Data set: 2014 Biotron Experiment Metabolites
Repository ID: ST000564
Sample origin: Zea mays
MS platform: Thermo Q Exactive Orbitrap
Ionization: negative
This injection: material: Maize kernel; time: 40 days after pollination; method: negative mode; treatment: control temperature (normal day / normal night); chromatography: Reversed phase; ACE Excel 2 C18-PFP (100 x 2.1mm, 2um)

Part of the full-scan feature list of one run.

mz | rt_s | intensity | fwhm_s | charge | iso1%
835.174 | 55 | 9.0e4 | 4 | - | -
623.023 | 55 | 7.9e4 | 3 | - | -
493.058 | 55 | 6.6e4 | 3 | - | -
180.921 | 55 | 6.0e4 | 4 | - | -
625.096 | 55 | 5.3e4 | 1 | - | -
526.118 | 55 | 5.0e4 | 3 | - | -
112.040 | 55 | 4.8e4 | 3 | - | -
323.028 | 55 | 2.3e5 | 4 | - | -
118.931 | 55 | 1.1e5 | 3 | - | -
819.152 | 55 | 6.1e4 | 4 | - | -
451.018 | 55 | 5.6e4 | 2 | - | -
477.037 | 55 | 4.9e4 | 4 | - | -
141.030 | 55 | 4.7e4 | 2 | - | -
92.025 | 55 | 4.6e4 | 2 | - | -
85.029 | 55 | 4.2e4 | 4 | - | -
100.004 | 55 | 1.8e5 | 49 | - | -
515.065 | 55 | 9.2e4 | 3 | - | -
410.100 | 55 | 7.5e4 | 10 | - | -
172.949 | 55 | 6.6e4 | 2 | - | -
427.085 | 55 | 5.2e4 | 3 | - | -
206.973 | 55 | 5.0e4 | 5 | - | -
453.015 | 55 | 3.8e4 | 3 | - | -
263.017 | 55 | 3.4e4 | 1 | - | -
144.038 | 55 | 3.4e4 | 3 | - | -
171.041 | 55 | 3.3e4 | 4 | - | -
425.141 | 56 | 1.5e5 | 8 | - | -
180.931 | 56 | 1.2e5 | 3 | - | -
200.017 | 56 | 9.7e4 | 6 | - | -
529.034 | 56 | 9.2e4 | 4 | - | -
258.917 | 56 | 6.8e4 | 3 | - | -
518.075 | 56 | 5.3e4 | 6 | - | -
197.066 | 56 | 5.3e4 | 5 | - | -
280.908 | 56 | 4.9e4 | 3 | - | -
480.132 | 56 | 4.2e4 | 3 | - | -
589.159 | 56 | 4.1e4 | 5 | - | -
114.003 | 56 | 4.0e4 | 4 | - | -
531.031 | 56 | 3.6e4 | 3 | - | -
127.040 | 56 | 3.1e4 | 2 | - | -
269.088 | 56 | 2.2e5 | 7 | - | -
259.022 | 56 | 1.9e5 | 8 | - | -
195.033 | 56 | 1.5e5 | 4 | - | -
110.985 | 56 | 1.2e5 | 7 | - | -
217.029 | 56 | 1.1e5 | 6 | - | -
194.103 | 56 | 9.7e4 | 14 | - | -
264.934 | 56 | 9.4e4 | 5 | - | -
196.947 | 56 | 8.9e4 | 3 | - | -
386.918 | 56 | 7.1e4 | 4 | - | -
194.946 | 56 | 6.9e4 | 6 | - | -
145.062 | 56 | 6.8e4 | 6 | - | -
277.033 | 56 | 6.8e4 | 6 | - | -
623.203 | 56 | 6.1e4 | 2 | - | -
437.041 | 56 | 5.3e4 | 6 | - | -
513.018 | 56 | 4.9e4 | 4 | - | -
127.003 | 56 | 4.5e4 | 3 | - | -
110.036 | 56 | 4.2e4 | 5 | - | -
121.004 | 56 | 4.0e4 | 3 | - | -
242.079 | 56 | 3.9e4 | 5 | - | -
557.124 | 56 | 3.9e4 | 3 | - | -
126.020 | 56 | 3.7e4 | 3 | - | -
186.052 | 56 | 3.7e4 | 5 | - | -
154.062 | 56 | 3.5e4 | 3 | - | -
496.178 | 56 | 3.4e4 | 2 | - | -
349.091 | 56 | 3.2e4 | 4 | - | -
505.099 | 56 | 3.0e4 | 3 | - | -
285.083 | 56 | 2.9e4 | 4 | - | -
293.049 | 56 | 2.3e5 | 6 | - | -
189.004 | 56 | 1.5e5 | 4 | - | -
207.014 | 56 | 1.2e5 | 5 | - | -
281.088 | 56 | 1.1e5 | 4 | - | -
607.049 | 56 | 7.8e4 | 4 | - | -
142.975 | 56 | 6.8e4 | 7 | - | -
334.075 | 56 | 6.6e4 | 6 | - | -
487.178 | 56 | 5.8e4 | 5 | - | -
788.192 | 56 | 5.3e4 | 5 | - | -
230.956 | 56 | 5.2e4 | 6 | - | -
537.063 | 56 | 5.0e4 | 3 | - | -
113.035 | 56 | 4.8e4 | 4 | - | -
194.038 | 56 | 4.1e4 | 4 | - | -
92.974 | 56 | 4.0e4 | 3 | - | -
132.946 | 56 | 3.7e4 | 5 | - | -
887.140 | 56 | 3.2e4 | 2 | - | -
326.905 | 56 | 2.9e4 | 2 | - | -
515.122 | 56 | 2.9e4 | 3 | - | -
75.008 | 57 | 2.4e5 | 5 | - | -
164.947 | 57 | 1.6e5 | 58 | - | -
217.048 | 57 | 9.8e4 | 7 | - | -
151.061 | 57 | 5.5e4 | 5 | - | -
154.928 | 57 | 5.3e4 | 5 | - | -
537.149 | 57 | 5.2e4 | 4 | - | -
144.992 | 57 | 4.5e4 | 4 | - | -
219.045 | 57 | 4.4e4 | 5 | - | -
609.122 | 57 | 4.0e4 | 5 | - | -
294.029 | 57 | 3.9e4 | 3 | - | -
216.919 | 57 | 3.0e4 | 4 | - | -
184.986 | 57 | 1.4e5 | 9 | - | -
199.033 | 57 | 1.1e5 | 6 | - | -
333.059 | 57 | 1.0e5 | 6 | - | -
459.045 | 57 | 9.1e4 | 9 | - | -
214.033 | 57 | 7.0e4 | 7 | - | -
435.044 | 57 | 6.7e4 | 5 | - | -
115.040 | 57 | 6.1e4 | 7 | - | -
508.076 | 57 | 5.9e4 | 5 | - | -
741.183 | 57 | 5.4e4 | 6 | - | -
104.035 | 57 | 5.1e4 | 5 | - | -
85.004 | 57 | 5.0e4 | 4 | - | -
251.989 | 57 | 4.3e4 | 3 | - | -
189.889 | 57 | 3.5e4 | 5 | - | -
219.099 | 57 | 3.5e4 | 3 | - | -
238.932 | 57 | 3.5e4 | 3 | - | -
158.040 | 57 | 3.3e4 | 3 | - | -
189.989 | 57 | 3.2e4 | 4 | - | -
302.101 | 57 | 2.1e5 | 9 | 1 | 12
787.188 | 57 | 1.2e5 | 9 | - | -
405.079 | 57 | 1.1e5 | 16 | - | -
247.043 | 57 | 1.1e5 | 8 | - | -
510.144 | 57 | 9.2e4 | 6 | - | -
441.070 | 57 | 7.8e4 | 3 | - | -
295.065 | 57 | 7.7e4 | 5 | - | -
803.180 | 57 | 7.4e4 | 6 | - | -
431.004 | 57 | 5.9e4 | 5 | - | -
305.065 | 57 | 4.7e4 | 4 | - | -
426.125 | 57 | 4.6e4 | 4 | - | -
789.187 | 57 | 4.4e4 | 5 | - | -
525.093 | 57 | 3.8e4 | 2 | - | -
397.096 | 57 | 3.7e4 | 6 | - | -
73.029 | 57 | 3.5e4 | 9 | - | -
513.121 | 57 | 3.2e4 | 5 | - | -
661.231 | 57 | 3.1e4 | 5 | - | -
168.027 | 57 | 3.1e4 | 3 | - | -
121.029 | 57 | 3.1e4 | 5 | - | -
513.060 | 58 | 1.0e5 | 9 | - | -
128.975 | 58 | 5.5e4 | 4 | - | -
387.310 | 58 | 5.5e4 | 5 | - | -
232.944 | 58 | 4.0e4 | 5 | - | -
338.988 | 58 | 3.7e4 | 7 | - | -
294.052 | 58 | 3.1e4 | 1 | - | -
162.049 | 58 | 1.1e5 | 8 | - | -
71.013 | 58 | 1.1e5 | 6 | - | -
496.128 | 58 | 7.4e4 | 4 | - | -
497.045 | 58 | 7.0e4 | 6 | - | -
78.958 | 58 | 6.9e4 | 6 | - | -
225.024 | 58 | 3.0e4 | 4 | - | -
238.892 | 58 | 2.4e5 | 188 | - | -
737.143 | 58 | 7.5e4 | 13 | - | -
147.049 | 58 | 5.8e4 | 7 | - | -
458.109 | 58 | 4.2e4 | 6 | - | -
377.067 | 58 | 3.8e4 | 3 | - | -
214.049 | 58 | 3.3e4 | 4 | - | -
186.929 | 58 | 3.0e4 | 3 | - | -
524.092 | 59 | 1.0e5 | 20 | - | -
98.955 | 59 | 6.0e4 | 7 | - | -
255.072 | 59 | 4.4e4 | 4 | - | -
442.037 | 59 | 3.5e4 | 6 | - | -
171.006 | 59 | 5.1e4 | 5 | - | -
320.118 | 59 | 4.4e4 | 4 | - | -
137.036 | 59 | 3.7e4 | 5 | - | -
477.083 | 59 | 1.1e5 | 18 | - | -
513.086 | 59 | 4.9e4 | 4 | - | -
485.113 | 59 | 4.3e4 | 7 | - | -
581.072 | 59 | 3.2e4 | 2 | - | -
318.829 | 59 | 3.0e4 | 5 | - | -
819.198 | 60 | 5.7e4 | 3 | - | -
883.253 | 60 | 3.6e4 | 7 | - | -
409.075 | 60 | 3.0e4 | 5 | - | -
101.024 | 60 | 2.5e5 | 20 | - | -
402.994 | 60 | 4.4e4 | 7 | - | -
189.040 | 60 | 4.4e4 | 32 | - | -
127.003 | 60 | 3.7e4 | 3 | - | -
533.089 | 60 | 4.9e4 | 4 | - | -
288.034 | 60 | 4.5e4 | 2 | - | -
304.991 | 60 | 3.4e4 | 3 | - | -
78.958 | 60 | 5.7e4 | 8 | - | -
276.988 | 60 | 4.6e4 | 5 | - | -
519.095 | 60 | 3.6e4 | 2 | - | -
529.153 | 61 | 2.5e5 | 8 | - | -
305.012 | 61 | 1.3e5 | 11 | - | -
226.996 | 61 | 7.2e4 | 9 | - | -
727.144 | 61 | 6.8e4 | 8 | - | -
595.088 | 61 | 5.8e4 | 4 | - | -
230.991 | 61 | 3.9e4 | 3 | - | -
305.049 | 61 | 3.1e4 | 7 | - | -
839.229 | 61 | 1.7e5 | 9 | 1 | 45
252.973 | 61 | 1.2e5 | 13 | - | -
192.970 | 61 | 7.7e4 | 12 | - | -
753.218 | 61 | 5.5e4 | 6 | - | -
566.103 | 61 | 4.5e4 | 6 | - | -
385.073 | 61 | 3.8e4 | 5 | - | -
121.030 | 61 | 3.1e4 | 6 | - | -
71.013 | 61 | 1.2e5 | 5 | - | -
519.049 | 61 | 6.9e4 | 12 | - | -
387.320 | 61 | 5.7e4 | 5 | - | -
529.051 | 61 | 5.1e4 | 3 | - | -
865.204 | 61 | 3.0e4 | 6 | - | -
861.209 | 62 | 4.5e4 | 4 | - | -
578.193 | 62 | 3.7e4 | 4 | - | -
386.911 | 62 | 4.3e4 | 10 | - | -
82.971 | 62 | 4.1e4 | 7 | - | -
471.066 | 62 | 1.2e5 | 11 | - | -
959.270 | 62 | 6.3e4 | 4 | 1 | 41
499.092 | 63 | 1.3e5 | 16 | - | -
607.126 | 63 | 9.9e4 | 14 | - | -
530.156 | 63 | 6.7e4 | 5 | - | -
385.099 | 63 | 5.2e4 | 5 | - | -
535.037 | 63 | 4.0e4 | 2 | - | -
551.062 | 63 | 3.3e4 | 5 | - | -
627.069 | 63 | 3.3e4 | 5 | - | -
228.993 | 63 | 3.3e4 | 2 | - | -
669.126 | 63 | 5.4e4 | 4 | - | -
552.175 | 63 | 5.1e4 | 6 | - | -
451.037 | 63 | 3.9e4 | 9 | - | -
717.170 | 63 | 3.6e4 | 2 | - | -
914.268 | 63 | 3.4e4 | 5 | - | -
505.178 | 63 | 2.8e5 | 11 | - | -
504.165 | 63 | 1.1e5 | 5 | - | -
555.117 | 63 | 8.6e4 | 12 | - | -
619.159 | 63 | 6.6e4 | 10 | - | -
571.147 | 63 | 5.2e4 | 4 | - | -
691.205 | 63 | 4.7e4 | 4 | - | -
423.043 | 63 | 2.9e4 | 8 | - | -
312.102 | 63 | 2.9e4 | 10 | - | -
593.155 | 64 | 2.8e5 | 10 | 1 | 32
685.142 | 64 | 1.5e5 | 16 | 1 | 34
403.036 | 64 | 7.5e4 | 18 | - | -
679.124 | 64 | 7.1e4 | 6 | - | -
138.056 | 64 | 5.4e4 | 14 | - | -
711.218 | 64 | 4.5e4 | 5 | - | -
575.060 | 64 | 3.1e4 | 3 | - | -
913.267 | 64 | 8.6e4 | 8 | - | -
134.865 | 64 | 6.4e4 | 21 | - | -
136.863 | 64 | 3.1e4 | 5 | - | -
127.004 | 64 | 3.0e4 | 4 | - | -
182.046 | 64 | 1.7e5 | 17 | - | -
111.009 | 64 | 9.7e4 | 19 | - | -
132.868 | 64 | 9.6e4 | 24 | - | -
118.993 | 64 | 4.5e4 | 112 | - | -
608.128 | 64 | 4.2e4 | 3 | - | -
123.020 | 64 | 3.3e4 | 5 | - | -
753.128 | 64 | 2.9e4 | 4 | - | -
299.098 | 65 | 3.1e4 | 12 | - | -
659.165 | 65 | 1.3e5 | 11 | 1 | 32
425.092 | 65 | 5.6e4 | 13 | - | -
661.144 | 65 | 4.2e4 | 6 | - | -
597.038 | 65 | 3.3e4 | 7 | - | -
517.141 | 65 | 3.3e4 | 4 | - | -
591.076 | 65 | 6.9e4 | 15 | - | -
472.070 | 65 | 4.2e4 | 4 | - | -
208.947 | 65 | 3.3e4 | 4 | - | -
441.034 | 66 | 1.7e5 | 21 | - | -
193.024 | 66 | 4.9e4 | 6 | - | -
190.972 | 66 | 2.0e5 | 13 | - | -
194.988 | 66 | 3.1e4 | 15 | - | -
506.181 | 66 | 6.8e4 | 10 | - | -
310.999 | 66 | 5.7e4 | 8 | - | -
89.024 | 67 | 3.0e5 | 4 | - | -
252.963 | 67 | 1.1e5 | 14 | - | -
202.005 | 67 | 7.1e4 | 11 | - | -
90.993 | 67 | 2.8e4 | 2 | - | -
565.099 | 67 | 2.0e5 | 12 | - | -
665.214 | 67 | 3.1e4 | 5 | - | -
284.953 | 67 | 9.8e4 | 15 | - | -
194.941 | 67 | 5.7e4 | 7 | - | -
133.056 | 67 | 4.7e4 | 5 | - | -
519.095 | 67 | 2.9e4 | 7 | - | -
559.082 | 68 | 8.0e4 | 12 | - | -
585.059 | 68 | 3.4e4 | 8 | - | -
555.070 | 68 | 3.1e4 | 12 | - | -
445.119 | 68 | 8.9e4 | 6 | - | -
290.021 | 68 | 4.8e4 | 7 | - | -
500.162 | 68 | 3.3e4 | 4 | - | -
274.955 | 68 | 3.2e4 | 15 | - | -
196.984 | 69 | 9.0e4 | 13 | - | -
176.978 | 69 | 7.6e4 | 10 | - | -
509.020 | 69 | 6.7e4 | 13 | - | -
244.991 | 69 | 2.8e5 | 11 | 1 | 9
154.996 | 69 | 8.4e4 | 18 | - | -
539.053 | 69 | 8.2e4 | 12 | - | -
347.023 | 69 | 7.0e4 | 10 | - | -
653.116 | 69 | 4.8e4 | 6 | - | -
633.087 | 69 | 4.4e4 | 6 | - | -
343.039 | 69 | 4.2e4 | 9 | - | -
653.212 | 69 | 3.1e4 | 1 | - | -
216.966 | 69 | 2.0e5 | 12 | - | -
352.941 | 69 | 4.5e4 | 13 | - | -
127.040 | 69 | 3.2e4 | 52 | - | -
173.009 | 70 | 2.3e5 | 24 | - | -
232.939 | 70 | 9.9e4 | 14 | - | -
266.974 | 70 | 3.9e4 | 3 | - | -
92.974 | 70 | 3.0e4 | 3 | - | -
149.009 | 70 | 5.5e4 | 11 | - | -
212.955 | 70 | 3.4e4 | 13 | - | -
274.972 | 70 | 3.3e4 | 8 | - | -
132.975 | 70 | 3.2e4 | 3 | - | -
89.024 | 70 | 2.6e5 | 1 | - | -
290.971 | 70 | 8.4e4 | 19 | - | -
133.031 | 70 | 4.6e4 | 3 | - | -
142.996 | 71 | 8.1e4 | 16 | - | -
304.034 | 72 | 3.0e4 | 5 | - | -
412.146 | 72 | 1.8e5 | 15 | - | -
213.002 | 72 | 1.0e5 | 8 | - | -
480.132 | 72 | 7.7e4 | 12 | - | -
280.988 | 72 | 7.3e4 | 8 | - | -
302.997 | 72 | 5.4e4 | 8 | - | -
259.007 | 73 | 8.0e4 | 9 | - | -
281.088 | 73 | 5.1e4 | 15 | - | -
413.150 | 73 | 4.0e4 | 9 | - | -
234.984 | 73 | 3.6e4 | 15 | - | -
103.003 | 73 | 2.1e5 | 13 | - | -
255.024 | 74 | 1.1e5 | 15 | - | -
499.129 | 74 | 4.0e4 | 5 | - | -
170.991 | 74 | 3.4e4 | 10 | - | -
245.027 | 74 | 3.1e4 | 9 | - | -
426.022 | 74 | 8.2e4 | 10 | - | -
456.171 | 74 | 3.5e4 | 9 | - | -
130.014 | 74 | 3.0e4 | 9 | - | -
231.048 | 75 | 6.6e4 | 11 | - | -
118.998 | 76 | 2.9e5 | 11 | - | -
159.010 | 76 | 3.6e4 | 11 | - | -
277.005 | 77 | 4.5e4 | 12 | - | -
90.027 | 77 | 4.2e4 | 10 | - | -
395.096 | 78 | 4.5e4 | 11 | - | -
243.012 | 78 | 3.2e4 | 15 | - | -
333.095 | 78 | 2.1e5 | 11 | 1 | 15
224.999 | 78 | 1.1e5 | 9 | - | -
479.099 | 78 | 6.8e4 | 5 | - | -
387.150 | 79 | 2.7e5 | 5 | 1 | 19
218.982 | 79 | 1.1e5 | 10 | - | -
188.949 | 79 | 4.0e4 | 9 | - | -
286.969 | 79 | 5.7e4 | 9 | - | -
146.983 | 79 | 5.6e4 | 7 | - | -
292.986 | 79 | 3.9e4 | 9 | - | -
155.010 | 79 | 3.5e4 | 7 | - | -
269.088 | 79 | 3.2e4 | 11 | - | -
201.037 | 79 | 5.5e4 | 7 | - | -
158.046 | 80 | 4.3e4 | 7 | - | -
371.119 | 80 | 1.1e5 | 13 | - | -
208.937 | 80 | 4.4e4 | 22 | - | -
391.016 | 80 | 3.8e4 | 6 | - | -
196.957 | 80 | 3.0e4 | 9 | - | -
323.028 | 81 | 2.8e5 | 6 | - | -
226.918 | 81 | 3.4e4 | 34 | - | -
439.107 | 81 | 3.1e4 | 4 | - | -
189.034 | 81 | 2.9e4 | 5 | - | -
145.014 | 81 | 2.0e5 | 18 | - | -
166.996 | 82 | 3.9e4 | 10 | - | -
111.008 | 82 | 6.3e4 | 1 | - | -
375.140 | 83 | 1.3e5 | 5 | 1 | 17
186.930 | 83 | 7.5e4 | 42 | - | -
443.128 | 83 | 5.3e4 | 5 | - | -
360.129 | 83 | 3.1e4 | 4 | - | -
146.961 | 83 | 1.7e5 | 35 | - | -
218.066 | 83 | 1.2e5 | 8 | - | -
115.003 | 83 | 1.1e5 | 1 | - | -
989.320 | 83 | 3.7e4 | 7 | - | -
111.008 | 84 | 5.6e4 | 2 | - | -
139.003 | 84 | 4.0e4 | 21 | - | -
112.972 | 85 | 3.2e4 | 24 | - | -
254.917 | 86 | 3.9e4 | 26 | - | -
563.146 | 86 | 3.9e4 | 7 | - | -
226.966 | 86 | 4.6e4 | 43 | - | -
133.051 | 86 | 4.0e4 | 11 | - | -
509.127 | 86 | 2.9e4 | 9 | - | -
222.044 | 86 | 2.9e4 | 8 | - | -
587.145 | 87 | 1.2e5 | 9 | 1 | 20
473.150 | 87 | 3.7e4 | 9 | - | -
655.132 | 87 | 3.0e4 | 9 | - | -
141.019 | 87 | 8.5e4 | 92 | - | -
122.025 | 88 | 6.7e4 | 25 | - | -
220.082 | 89 | 6.3e4 | 16 | - | -
157.979 | 89 | 3.0e4 | 41 | - | -
116.035 | 89 | 3.6e4 | 16 | - | -
148.044 | 90 | 5.1e4 | 11 | - | -
182.896 | 90 | 3.1e4 | 30 | - | -
178.977 | 90 | 1.5e5 | 307 | - | -
189.889 | 90 | 4.1e4 | 9 | - | -
177.077 | 91 | 4.4e4 | 12 | - | -
127.004 | 91 | 3.6e4 | 48 | - | -
248.900 | 91 | 2.9e4 | 39 | - | -
216.031 | 91 | 5.6e4 | 9 | - | -
206.972 | 92 | 6.7e4 | 50 | - | -
165.022 | 92 | 3.2e4 | 19 | - | -
154.928 | 93 | 5.3e4 | 42 | - | -
198.894 | 94 | 4.5e4 | 40 | - | -
243.062 | 96 | 3.5e4 | 11 | - | -
150.042 | 96 | 9.6e4 | 11 | - | -
204.051 | 96 | 5.7e4 | 15 | - | -
170.024 | 96 | 3.5e4 | 8 | - | -
135.050 | 97 | 5.8e4 | 10 | - | -
111.009 | 97 | 4.9e4 | 5 | - | -
325.113 | 97 | 7.5e4 | 16 | - | -
173.045 | 97 | 2.9e4 | 16 | - | -
118.014 | 97 | 4.6e4 | 188 | - | -
328.894 | 97 | 3.2e4 | 40 | - | -
248.040 | 98 | 1.2e5 | 13 | - | -
186.041 | 98 | 3.1e4 | 8 | - | -
146.923 | 98 | 3.1e4 | 14 | - | -
147.030 | 99 | 1.5e5 | 12 | - | -
304.061 | 99 | 1.3e5 | 20 | - | -
207.931 | 99 | 3.3e4 | 37 | - | -
418.054 | 100 | 1.1e5 | 19 | 1 | 18
404.054 | 100 | 3.1e4 | 9 | - | -
